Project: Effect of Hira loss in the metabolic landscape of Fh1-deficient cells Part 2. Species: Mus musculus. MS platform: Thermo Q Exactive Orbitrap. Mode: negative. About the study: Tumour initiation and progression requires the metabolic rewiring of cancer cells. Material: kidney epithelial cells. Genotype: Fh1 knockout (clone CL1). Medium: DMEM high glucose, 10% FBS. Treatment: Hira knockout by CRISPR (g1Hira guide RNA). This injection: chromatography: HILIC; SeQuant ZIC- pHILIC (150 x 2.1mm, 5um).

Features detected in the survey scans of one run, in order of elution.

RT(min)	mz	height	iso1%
8.46	329.153	1.5e5	-
8.46	187.097	1.4e5	-
8.46	117.056	1.4e5	-
8.46	515.104	1.3e5	-
8.46	199.098	1.1e5	-
8.46	82.954	1.0e5	-
8.46	209.067	9.8e4	-
8.46	185.118	8.9e4	-
8.48	371.137	1.2e6	18
8.48	211.002	7.2e5	-
8.48	73.029	5.5e5	-
8.48	132.868	5.0e5	-
8.48	260.998	4.0e5	-
8.48	262.996	3.7e5	-
8.48	370.141	3.3e5	-
8.48	317.109	1.6e5	-
8.48	241.218	9.5e4	-
8.48	154.869	9.3e4	-
8.48	88.049	9.1e4	-
8.50	419.204	2.5e5	-
8.50	170.833	2.2e5	-
8.50	142.051	1.9e5	-
8.50	363.972	1.8e5	-
8.50	168.836	1.4e5	-
8.50	136.863	1.3e5	-
8.50	459.142	1.1e5	-
8.53	136.892	6.5e5	-
8.53	129.056	5.4e5	-
8.53	154.037	2.3e5	-
8.53	171.832	2.1e5	-
8.55	148.040	7.6e5	-
8.55	256.237	3.0e5	-
8.55	135.895	2.3e5	-
8.55	149.046	1.9e5	-
8.55	223.134	9.4e4	-
8.55	219.185	9.3e4	-
8.57	169.834	4.3e5	-
8.57	167.837	3.7e5	-
8.57	132.900	1.1e5	-
8.59	335.050	3.6e5	-
8.59	248.973	2.4e5	-
8.59	224.013	1.8e5	-
8.59	199.134	1.0e5	-
8.61	239.030	9.6e4	-
8.63	161.057	2.9e5	-
8.63	233.078	2.1e5	-
8.63	244.068	1.3e5	-
8.63	239.129	1.0e5	-
8.65	377.143	2.1e5	-
8.65	124.122	1.7e5	-
8.67	98.025	7.8e5	-
8.67	96.009	3.5e5	-
8.67	203.054	1.2e5	-
8.69	206.047	2.4e5	-
8.69	351.178	2.2e5	-
8.69	100.986	1.8e5	-
8.69	241.145	1.3e5	-
8.69	250.037	1.2e5	-
8.69	392.160	1.2e5	-
8.69	355.098	9.8e4	-
8.69	310.115	8.9e4	-
8.72	168.050	3.2e5	-
8.72	369.099	1.8e5	-
8.78	245.114	6.1e5	14
8.80	98.025	7.5e5	-
8.80	119.035	4.8e5	-
8.80	784.152	4.3e5	40
8.80	391.572	1.4e5	-
8.80	122.025	1.0e5	-
8.82	167.058	3.9e5	-
8.82	368.125	1.5e5	-
8.84	87.009	6.8e5	-
8.84	369.121	5.7e5	14
8.84	71.014	4.4e5	-
8.84	202.084	2.7e5	-
8.86	101.024	9.9e5	-
8.86	107.050	1.3e5	-
8.88	192.051	4.1e5	-
8.88	221.150	9.3e4	-
8.90	85.030	6.8e5	-
8.90	165.019	3.6e5	-
8.90	456.132	1.6e5	-
8.90	425.107	1.2e5	-
8.90	267.025	9.5e4	-
8.93	135.082	1.2e5	-
8.93	100.041	1.1e5	-
8.93	135.971	9.1e4	-
8.95	71.014	9.2e5	-
8.95	275.054	8.8e5	10
8.95	80.917	1.5e5	-
8.95	216.088	1.0e5	-
8.97	80.965	3.6e5	-
8.97	254.078	1.0e5	-
8.97	169.123	9.6e4	-
8.99	178.072	1.1e6	6
8.99	85.030	8.3e5	-
8.99	232.094	5.2e5	11
8.99	358.136	4.0e5	-
8.99	144.111	3.0e5	-
8.99	300.112	2.4e5	-
8.99	141.017	1.8e5	-
8.99	201.038	1.4e5	-
8.99	188.068	1.2e5	-
8.99	312.130	1.1e5	-
8.99	219.167	1.1e5	-
8.99	132.067	1.0e5	-
8.99	386.183	1.0e5	-
9.01	87.009	8.8e5	-
9.01	98.025	7.4e5	-
9.01	186.088	4.6e5	-
9.01	95.976	2.1e5	-
9.03	170.833	2.5e5	-
9.03	330.123	1.7e5	-
9.03	293.011	1.7e5	-
9.03	427.127	1.5e5	-
9.03	172.830	1.5e5	-
9.03	215.065	1.2e5	-
9.03	168.836	1.0e5	-
9.03	261.060	1.0e5	-
9.03	234.042	9.1e4	-
9.05	215.042	2.9e5	-
9.05	139.007	2.3e5	-
9.05	156.067	2.1e5	-
9.05	393.134	1.9e5	-
9.05	153.017	1.5e5	-
9.05	283.030	1.5e5	-
9.05	592.190	1.3e5	-
9.05	270.102	1.3e5	-
9.05	525.220	1.3e5	-
9.05	299.099	1.2e5	-
9.05	217.019	1.2e5	-
9.05	93.019	1.1e5	-
9.05	463.094	1.1e5	-
9.05	623.214	9.8e4	-
9.05	321.080	9.7e4	-
9.05	406.173	8.8e4	-
9.07	390.145	1.1e6	18
9.07	273.121	9.5e5	12
9.07	383.115	3.5e5	17
9.07	239.078	1.9e5	-
9.07	381.102	1.9e5	-
9.07	601.233	1.6e5	-
9.07	210.081	1.3e5	-
9.07	219.164	1.2e5	-
9.07	74.025	1.1e5	-
9.07	336.130	9.3e4	-
9.09	371.131	1.2e5	-
9.09	217.021	9.5e4	-
9.11	73.030	6.4e5	-
9.11	248.054	2.3e5	-
9.11	233.044	1.5e5	-
9.11	146.082	1.3e5	-
9.11	97.030	1.1e5	-
9.11	299.015	9.6e4	-
9.13	326.146	1.6e5	-
9.13	155.108	1.5e5	-
9.13	465.198	1.3e5	-
9.13	219.186	1.2e5	-
9.13	185.045	8.8e4	-
9.15	87.009	9.7e5	-
9.15	74.025	3.1e5	-
9.15	290.082	1.1e5	-
9.15	267.072	1.0e5	-
9.15	335.067	9.1e4	-
9.17	307.095	3.7e5	-
9.17	139.007	3.0e5	-
9.17	239.060	1.7e5	-
9.17	510.103	1.4e5	-
9.17	111.009	1.2e5	-
9.17	302.086	1.0e5	-
9.17	186.038	9.7e4	-
9.17	260.075	9.1e4	-
9.17	256.086	9.0e4	-
9.20	85.030	8.4e5	-
9.20	297.047	1.7e5	-
9.22	118.055	4.3e5	-
9.22	320.097	2.0e5	-
9.22	281.074	2.0e5	-
9.22	173.045	1.8e5	-
9.22	118.042	1.7e5	-
9.22	227.104	8.9e4	-
9.24	382.104	3.0e5	-
9.24	387.098	1.5e5	-
9.24	243.087	1.2e5	-
9.24	118.033	1.1e5	-
9.24	322.096	1.0e5	-
9.24	376.093	1.0e5	-
9.26	118.064	4.1e5	-
9.26	272.087	3.0e5	-
9.26	249.171	3.0e5	-
9.26	300.130	3.0e5	-
9.26	177.041	2.6e5	-
9.26	310.130	2.3e5	-
9.26	531.185	2.0e5	-
9.26	118.015	2.0e5	-
9.26	316.125	1.4e5	-
9.26	331.135	1.3e5	-
9.26	215.000	1.3e5	-
9.26	275.066	1.2e5	-
9.26	178.007	1.1e5	-
9.28	74.025	7.6e5	-
9.28	470.179	5.8e5	17
9.28	308.058	5.2e5	-
9.28	74.531	2.8e5	-
9.28	176.010	2.5e5	-
9.28	75.009	2.5e5	-
9.28	342.134	2.0e5	-
9.28	201.077	1.7e5	-
9.28	174.077	1.5e5	-
9.28	115.921	1.3e5	-
9.28	100.004	1.2e5	-
9.30	72.009	9.0e5	-
9.30	158.127	3.4e5	-
9.30	400.132	3.0e5	-
9.30	219.034	2.5e5	-
9.30	305.104	2.4e5	-
9.30	109.041	1.9e5	-
9.30	243.055	1.7e5	-
9.30	261.067	1.6e5	-
9.30	479.079	1.6e5	-
9.30	378.137	1.5e5	-
9.30	158.043	1.4e5	-
9.30	238.010	1.2e5	-
9.30	215.019	1.2e5	-
9.30	690.167	1.2e5	-
9.30	189.041	1.1e5	-
9.30	237.109	1.1e5	-
9.30	274.177	1.1e5	-
9.32	383.101	1.0e6	16
9.32	73.030	7.0e5	-
9.32	298.129	6.1e5	-
9.32	119.048	4.7e5	-
9.32	328.125	3.6e5	-
9.32	134.061	3.1e5	-
9.32	375.115	3.0e5	-
9.32	195.060	3.0e5	-
9.32	213.079	2.8e5	-
9.32	298.137	2.8e5	-
9.32	298.087	2.1e5	-
9.32	298.147	2.0e5	-
9.32	111.009	1.8e5	-
9.32	162.049	1.5e5	-
9.32	611.219	1.4e5	-
9.32	145.123	1.3e5	-
9.32	169.066	9.7e4	-
9.34	131.035	7.0e5	-
9.34	118.056	6.0e5	11
9.34	118.065	3.9e5	-
9.34	118.039	3.4e5	-
9.34	298.166	2.8e5	-
9.34	127.077	2.3e5	-
9.34	540.227	2.3e5	-
9.34	160.062	1.9e5	-
9.34	265.148	1.6e5	-
9.34	118.017	1.6e5	-
9.34	215.065	1.4e5	-
9.34	209.067	1.1e5	-
9.34	223.109	1.1e5	-
9.34	223.134	1.0e5	-
9.34	229.072	9.0e4	-
9.36	244.119	2.3e5	-
9.36	125.024	1.6e5	-
9.36	473.240	1.5e5	-
9.36	170.082	1.2e5	-
9.36	330.123	1.1e5	-
9.36	118.062	1.1e5	-
9.36	172.993	9.6e4	-
9.38	85.030	8.9e5	-
9.38	188.093	4.5e5	-
9.38	546.173	4.4e5	-
9.38	401.076	2.9e5	-
9.38	217.039	2.2e5	-
9.38	78.919	2.1e5	-
9.38	249.150	2.0e5	-
9.38	225.062	1.8e5	-
9.38	226.109	1.3e5	-
9.38	93.019	1.1e5	-
9.38	418.173	1.1e5	-
9.40	98.025	7.8e5	-
9.40	200.054	6.6e5	-
9.40	430.157	4.5e5	21
9.40	212.054	3.6e5	-
9.40	418.192	3.2e5	-
9.40	299.099	1.2e5	-
9.40	298.063	1.2e5	-
9.42	258.982	8.8e5	-
9.42	369.085	3.0e5	-
9.42	211.001	2.7e5	-
9.42	215.056	1.9e5	-
9.42	465.198	1.8e5	-
9.42	391.065	1.7e5	-
9.42	110.025	1.6e5	-
9.42	290.088	1.5e5	-
9.42	205.160	1.4e5	-
9.42	410.090	1.3e5	-
9.42	406.172	1.2e5	-
9.42	167.054	1.1e5	-
9.42	445.083	9.2e4	-
9.42	271.070	8.8e4	-
9.44	310.115	7.4e5	-
9.44	102.064	5.1e5	-
9.44	217.037	4.6e5	-
9.44	149.046	4.1e5	-
9.44	368.156	2.6e5	-
9.44	218.078	2.6e5	-
9.44	164.035	2.3e5	-
9.44	141.092	1.8e5	-
9.44	83.014	1.6e5	-
9.44	558.191	1.5e5	-
9.44	181.060	1.5e5	-
9.44	239.115	1.5e5	-
9.44	349.072	1.3e5	-
9.44	127.040	1.2e5	-
9.44	155.071	1.1e5	-
9.44	300.112	1.1e5	-
9.44	96.960	9.4e4	-
9.46	260.980	9.2e5	-
9.46	379.065	7.7e5	15
9.46	347.075	5.0e5	-
9.46	116.929	4.7e5	-
9.46	176.056	4.0e5	-
9.46	265.048	2.7e5	-
9.46	72.993	2.1e5	-
9.46	248.055	1.6e5	-
9.46	385.116	1.4e5	-
9.48	87.009	1.1e6	-
9.48	194.049	3.9e5	-
9.48	382.048	3.4e5	-
9.48	123.991	3.3e5	-
9.48	472.118	3.1e5	-
9.48	278.981	2.8e5	-
9.48	221.118	2.6e5	-
9.48	99.009	2.4e5	-
9.48	242.104	2.3e5	-
9.48	172.142	2.1e5	-
9.48	374.113	1.5e5	-
9.48	218.010	1.2e5	-
9.48	219.186	1.1e5	-
9.48	322.081	1.0e5	-
9.48	183.103	9.1e4	-
9.48	501.134	8.8e4	-
9.51	433.114	7.4e5	-
9.51	166.975	3.4e5	-
9.51	95.014	2.6e5	-
9.51	415.103	2.4e5	-
9.51	492.120	1.9e5	-
9.51	206.010	1.7e5	-
9.51	151.040	1.7e5	-
9.51	112.041	1.6e5	-
9.51	127.006	1.6e5	-
9.51	482.092	1.5e5	-
9.51	460.111	1.3e5	-
9.51	135.082	1.3e5	-
9.51	378.098	1.3e5	-
9.51	353.090	1.0e5	-
9.51	221.984	1.0e5	-
9.51	273.000	1.0e5	-
9.53	134.895	3.3e5	-
9.53	585.125	3.0e5	-
9.53	521.034	2.8e5	-
9.53	324.016	2.5e5	-
9.53	146.025	2.4e5	-
9.53	405.119	1.4e5	-
9.53	431.091	1.3e5	-
9.53	100.041	1.3e5	-
9.55	88.040	9.4e5	-
9.55	236.174	4.0e5	-
9.55	124.044	2.7e5	-
9.55	710.140	1.5e5	-
9.55	646.049	1.4e5	-
9.55	263.071	9.8e4	-
9.55	307.041	9.7e4	-
9.59	874.097	4.1e5	30
9.59	243.985	1.6e5	-
9.59	79.955	1.1e5	-
9.59	137.001	9.1e4	-
9.61	624.067	8.7e5	19
9.61	138.020	8.6e5	-
9.61	749.082	6.3e5	24
9.61	374.037	3.0e5	-
9.61	120.046	1.4e5	-
9.63	124.015	6.4e5	-
9.63	123.996	3.5e5	-
9.63	755.136	2.0e5	-
9.63	881.171	2.0e5	-
9.63	250.020	1.5e5	-
9.65	79.957	9.7e5	-
9.65	124.021	8.3e5	-
9.65	123.992	8.0e5	-
9.65	631.141	7.3e5	24
9.65	306.067	6.6e5	-
9.65	505.107	4.7e5	-
9.65	79.957	3.5e5	-
9.65	123.997	3.3e5	-
9.65	756.156	3.2e5	-
9.65	164.000	1.4e5	-
9.67	124.013	1.0e6	-
9.67	123.999	8.8e5	-
9.67	245.114	5.9e5	18
9.67	124.017	4.7e5	-
